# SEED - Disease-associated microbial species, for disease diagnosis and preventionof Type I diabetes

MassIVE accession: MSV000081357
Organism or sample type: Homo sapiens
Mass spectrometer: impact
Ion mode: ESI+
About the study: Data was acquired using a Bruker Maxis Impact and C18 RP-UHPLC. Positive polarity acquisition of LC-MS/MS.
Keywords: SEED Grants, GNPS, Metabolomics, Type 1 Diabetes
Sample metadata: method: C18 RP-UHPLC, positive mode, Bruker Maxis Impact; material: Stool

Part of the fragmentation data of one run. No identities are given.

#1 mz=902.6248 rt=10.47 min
117.091   1 | 186.125   1 | 389.249   1 | 447.296   1 | 505.334   1 | 563.376   1 | 621.413   1 | 679.461   1 | 737.498   1 | 795.546   1 | 902.624   100

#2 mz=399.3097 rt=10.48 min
129.989   12 | 158.962   5 | 399.310   100

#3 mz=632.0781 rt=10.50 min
90.978   7 | 158.965   15 | 226.952   40 | 564.498   4 | 608.742   5 | 609.413   76 | 609.746   100 | 610.080   63 | 610.415   26 | 610.753   10 | 628.762   5 | 629.096   10 | 629.427   8 | 629.496   3 | 630.394   4

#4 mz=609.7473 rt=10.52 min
389.253   1 | 438.289   1 | 447.292   1 | 505.335   1 | 563.374   1 | 609.747   100

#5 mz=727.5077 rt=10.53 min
158.968   3 | 226.954   5 | 264.269   2 | 592.530   3 | 593.551   2 | 701.463   2 | 707.475   1 | 707.966   1 | 708.216   4 | 708.461   2 | 708.724   1 | 709.214   2 | 725.151   1 | 725.478   9 | 725.815   6 | 725.968   2 | 727.506   100

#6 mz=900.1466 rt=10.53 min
99.082   36 | 117.092   66 | 157.105   62 | 175.133   47 | 186.124   47 | 206.143   19 | 215.145   28 | 226.952   24 | 233.174   30 | 313.203   17 | 331.209   27 | 389.252   43 | 447.296   68 | 448.295   20 | 505.333   93 | 506.332   20 | 563.372   84 | 564.375   29 | 621.418   82 | 622.416   20 | 679.459   100 | 680.461   33 | 737.496   63 | 738.498   37 | 795.542   42 | 796.548   29 | 853.594   46 | 900.139   24

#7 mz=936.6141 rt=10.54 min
902.622   99 | 903.125   100 | 903.627   58 | 904.125   26 | 904.631   7 | 932.638   4 | 933.145   3 | 936.625   3

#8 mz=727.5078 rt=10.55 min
115.115   1 | 158.967   2 | 226.951   2 | 592.530   2 | 593.541   1 | 685.431   1 | 702.131   1 | 707.974   1 | 708.219   3 | 708.469   2 | 708.719   2 | 717.662   1 | 724.478   1 | 725.466   3 | 725.500   3 | 725.809   3 | 725.986   2 | 727.509   100

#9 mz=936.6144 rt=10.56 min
902.622   85 | 903.019   3 | 903.123   100 | 903.626   52 | 904.127   27 | 904.628   8 | 932.648   9 | 933.143   5

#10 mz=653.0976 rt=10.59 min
164.922   3 | 226.954   9 | 243.941   4 | 337.106   100 | 338.109   15 | 592.536   4 | 609.412   7 | 609.740   5 | 628.762   9 | 629.093   12 | 629.434   7 | 649.674   5 | 649.929   8 | 650.186   4 | 650.422   4 | 651.434   5 | 653.102   28

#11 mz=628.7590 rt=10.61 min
90.976   1 | 117.093   1 | 158.966   1 | 216.925   1 | 218.922   1 | 226.953   2 | 317.175   1 | 344.258   1 | 389.246   1 | 409.266   1 | 438.274   1 | 447.293   1 | 609.411   10 | 609.750   11 | 610.082   4 | 610.397   1 | 610.763   1 | 621.412   1 | 626.507   1 | 628.759   100

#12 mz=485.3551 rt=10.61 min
90.977   11 | 119.009   51 | 129.987   6 | 133.024   27 | 158.964   12 | 216.925   8 | 226.951   7 | 411.324   18 | 437.264   5 | 485.358   100
